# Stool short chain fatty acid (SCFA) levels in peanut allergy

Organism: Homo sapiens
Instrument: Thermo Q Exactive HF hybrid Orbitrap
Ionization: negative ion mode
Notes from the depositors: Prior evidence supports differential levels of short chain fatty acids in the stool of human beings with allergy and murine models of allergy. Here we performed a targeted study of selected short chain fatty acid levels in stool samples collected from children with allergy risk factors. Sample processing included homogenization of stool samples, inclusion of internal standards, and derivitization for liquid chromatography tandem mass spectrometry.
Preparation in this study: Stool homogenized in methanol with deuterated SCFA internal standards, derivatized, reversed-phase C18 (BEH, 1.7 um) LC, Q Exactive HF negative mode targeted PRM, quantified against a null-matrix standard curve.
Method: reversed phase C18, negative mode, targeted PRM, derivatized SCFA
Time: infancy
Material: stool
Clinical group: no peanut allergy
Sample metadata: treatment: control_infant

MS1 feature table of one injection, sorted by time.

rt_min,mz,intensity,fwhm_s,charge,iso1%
8.87,274.9603,3.6e3,5,-,-
8.88,358.1413,3.8e3,6,-,-
8.89,235.8632,8.0e3,4,-,-
8.89,210.9831,4.2e3,23,-,-
8.89,257.8191,4.1e3,7,-,-
8.89,157.8713,5.7e3,5,-,-
8.89,287.9127,4.1e3,8,-,-
8.89,227.1285,4.0e3,14,-,-
8.90,309.8701,5.6e3,26,-,-
8.90,209.8333,5.0e3,21,-,-
8.90,385.8737,4.2e3,12,-,-
8.90,390.8745,5.1e3,23,-,-
8.91,205.8392,1.0e4,34,-,-
8.92,235.9902,1.0e4,8,-,-
8.92,392.1191,3.7e3,3,-,-
8.93,174.9964,6.8e3,8,-,-
8.93,322.1409,4.7e3,2,-,-
8.94,154.8975,4.2e3,29,-,-
8.94,207.0506,3.6e3,9,-,-
8.94,368.8897,1.2e4,61,-,-
8.94,242.8746,5.9e3,39,-,-
8.94,181.0156,5.1e3,8,-,-
8.94,183.9124,4.6e3,33,-,-
8.94,174.0012,4.5e3,33,-,-
8.95,181.9464,4.7e3,24,-,-
8.95,358.1776,4.6e3,6,-,-
8.95,355.8617,3.7e3,4,-,-
8.95,381.1354,3.6e3,3,-,-
8.95,166.9258,5.2e3,20,-,-
8.96,182.8993,1.1e4,60,-,-
8.96,307.8749,4.7e3,40,-,-
8.96,184.8949,3.8e3,23,-,-
8.96,443.0959,1.8e4,3,-,-
8.96,371.1533,1.7e4,16,1,21
8.96,196.9463,1.3e4,7,-,-
8.96,157.8714,6.0e3,3,-,-
8.96,254.9056,4.3e3,15,-,-
8.97,437.0983,6.9e3,3,-,-
8.97,464.1172,4.4e3,2,-,-
8.97,332.9321,4.0e3,4,-,-
8.97,342.9476,3.6e3,7,-,-
8.97,264.0627,1.2e4,2,-,-
8.98,357.1743,2.2e4,6,-,-
8.98,378.0556,7.0e3,3,-,-
8.98,313.1117,5.0e3,4,-,-
8.98,263.8894,3.7e3,15,-,-
8.98,235.8613,9.5e3,5,-,-
8.98,322.8868,7.5e3,35,-,-
8.98,185.0060,3.8e3,19,-,-
8.98,365.8491,3.8e3,4,-,-
8.99,159.1017,8.3e3,16,-,-
8.99,193.9316,6.1e3,59,-,-
8.99,403.1008,5.5e3,3,-,-
9.00,237.1105,1.7e4,5,-,-
9.00,157.8713,5.7e3,2,-,-
9.00,380.1076,4.7e3,2,-,-
9.00,180.0295,4.7e3,17,-,-
9.00,241.9134,3.7e3,14,-,-
9.00,174.9256,4.3e3,15,-,-
9.00,207.8774,4.1e3,14,-,-
9.00,252.8833,4.1e3,16,-,-
9.00,305.0983,4.0e3,3,-,-
9.01,351.9008,4.7e3,43,-,-
9.01,334.8806,3.6e3,2,-,-
9.01,213.0148,1.6e4,15,-,-
9.01,157.8712,5.8e3,2,-,-
9.01,327.8592,4.3e3,20,-,-
9.01,185.0424,3.8e3,27,-,-
9.01,329.1429,4.0e3,7,-,-
9.01,227.9815,4.0e3,10,-,-
9.01,255.8815,3.6e3,4,-,-
9.02,160.9346,8.3e3,33,-,-
9.02,318.9521,3.9e3,14,-,-
9.02,171.8310,5.8e3,6,-,-
9.02,273.1708,4.3e3,3,-,-
9.02,319.8878,3.7e3,7,-,-
9.02,237.9073,3.6e3,5,-,-
9.02,288.6195,3.6e3,9,-,-
9.03,327.9212,7.6e3,60,-,-
9.03,409.1306,4.1e3,4,-,-
9.03,257.8191,3.9e3,14,-,-
9.04,226.9004,3.8e3,10,-,-
9.04,393.8495,4.3e3,12,-,-
9.04,236.8776,3.8e3,4,-,-
9.04,294.9148,3.6e3,8,-,-
9.05,190.9466,6.2e3,13,-,-
9.06,261.9197,3.7e3,14,-,-
9.06,492.8057,3.6e3,7,-,-
9.06,157.8715,6.2e3,2,-,-
9.06,174.9154,3.8e3,4,-,-
9.07,235.9904,9.5e3,8,-,-
9.07,387.8754,5.4e3,58,-,-
9.07,181.0157,5.0e3,8,-,-
9.07,207.9839,4.4e3,28,-,-
9.07,311.8519,3.8e3,31,-,-
9.07,180.9304,3.8e3,3,-,-
9.07,342.9475,3.8e3,11,-,-
9.07,154.9318,4.1e3,16,-,-
9.07,355.1586,7.4e3,9,-,-
9.08,323.9093,6.7e3,33,-,-
9.08,171.8310,4.3e3,4,-,-
9.09,280.8983,1.1e4,32,-,-
9.09,311.0959,7.0e3,7,-,-
9.09,287.9127,4.5e3,4,-,-
9.09,239.1286,4.4e3,12,-,-
9.09,230.9087,4.2e3,12,-,-
9.09,466.8739,3.8e3,5,-,-
9.09,167.8358,1.4e4,31,-,-
9.09,174.9965,6.6e3,8,-,-
9.09,157.8709,6.2e3,5,-,-
9.09,196.9463,1.2e4,9,-,-
9.09,293.8849,1.1e4,58,-,-
9.10,261.8924,4.6e3,57,-,-
9.10,320.8710,4.4e3,15,-,-
9.11,171.8310,4.5e3,2,-,-
9.11,294.9853,4.0e3,8,-,-
9.11,357.1742,2.0e4,5,1,22
9.11,259.8559,3.7e3,7,-,-
9.11,213.1127,3.6e3,5,-,-
9.11,401.1215,6.4e3,4,-,-
9.11,411.8548,5.1e3,33,-,-
9.11,267.8869,3.7e3,14,-,-
9.12,344.9790,6.0e3,7,-,-
9.12,236.8776,4.0e3,4,-,-
9.12,235.8613,9.4e3,6,-,-
9.12,287.9055,7.7e3,17,-,-
9.12,253.1080,4.2e3,7,-,-
9.13,360.1569,9.8e3,3,-,-
9.13,209.9185,6.3e3,34,-,-
9.13,407.1875,3.9e3,3,-,-
9.13,492.8058,3.8e3,2,-,-
9.13,341.1792,3.7e3,17,-,-
9.13,237.9073,3.7e3,6,-,-
9.13,471.2421,2.3e4,2,1,29
9.13,420.8413,1.5e4,68,-,-
9.13,296.9975,9.1e3,3,-,-
9.13,157.8714,6.8e3,5,-,-
9.13,417.1165,5.4e3,2,-,-
9.13,397.8259,4.7e3,14,-,-
9.13,322.8931,3.8e3,23,-,-
9.13,342.8728,3.7e3,25,-,-
9.13,184.0073,3.7e3,2,-,-
9.14,308.1563,1.9e4,3,-,-
9.14,342.0511,1.0e4,3,-,-
9.14,325.1115,1.0e4,4,-,-
9.14,246.1575,6.0e3,3,-,-
9.14,442.1481,1.5e4,2,-,-
9.14,344.0488,8.3e3,3,-,-
9.14,176.8833,7.0e3,60,-,-
9.14,291.1661,4.8e3,3,-,-
9.15,151.0390,1.4e4,15,-,-
9.15,285.9736,6.5e3,3,-,-
9.15,186.9136,3.9e3,7,-,-
9.15,280.1309,3.8e3,2,-,-
9.15,314.8508,3.6e3,5,-,-
9.15,429.8596,7.5e3,60,-,-
9.15,358.1473,6.9e3,3,-,-
9.16,273.9233,4.9e3,10,-,-
9.16,279.6142,4.2e3,2,-,-
9.16,188.9069,3.8e3,19,-,-
9.16,227.9815,3.7e3,2,-,-
9.16,243.1478,7.2e3,4,-,-
9.16,469.9129,5.8e3,29,-,-
9.16,263.8893,3.8e3,5,-,-
9.16,261.0629,3.8e3,2,-,-
9.17,443.2572,1.8e4,2,1,38
9.17,266.1146,4.7e3,2,-,-
9.17,379.1261,2.1e4,3,-,-
9.17,465.2390,8.5e3,2,-,-
9.17,307.0507,5.9e3,3,-,-
9.17,444.8911,4.3e3,21,-,-
9.17,262.0469,3.7e3,2,-,-
9.18,333.1206,1.8e4,3,-,-
9.18,447.1137,1.1e4,2,-,-
9.18,189.9205,9.6e3,59,-,-
9.18,292.0940,7.2e3,5,-,-
9.18,377.8438,5.3e3,60,-,-
9.18,227.1285,4.2e3,11,-,-
9.18,396.1162,4.0e3,2,-,-
9.18,329.8385,1.2e4,35,-,-
9.18,256.8462,5.5e3,31,-,-
9.18,415.1376,4.3e3,2,-,-
9.18,265.1479,4.0e3,26,-,-
9.18,319.8876,3.7e3,5,-,-
9.18,373.9053,3.7e3,2,-,-
9.18,445.8318,3.6e3,2,-,-
9.19,365.1466,9.0e3,3,-,-
9.19,311.8335,6.1e3,53,-,-
9.19,339.1271,3.8e3,4,-,-
9.19,179.0342,3.6e3,2,-,-
9.19,405.2647,4.3e3,2,-,-
9.20,327.1802,6.3e3,23,-,-
9.20,298.9434,4.2e3,4,-,-
9.20,170.8324,3.6e3,14,-,-
9.20,332.9948,7.4e3,2,-,-
9.20,318.8749,7.1e3,60,-,-
9.20,174.9965,6.4e3,5,-,-
9.20,234.1579,5.2e3,58,-,-
9.20,274.0779,5.0e3,2,-,-
9.20,475.8373,3.9e3,5,-,-
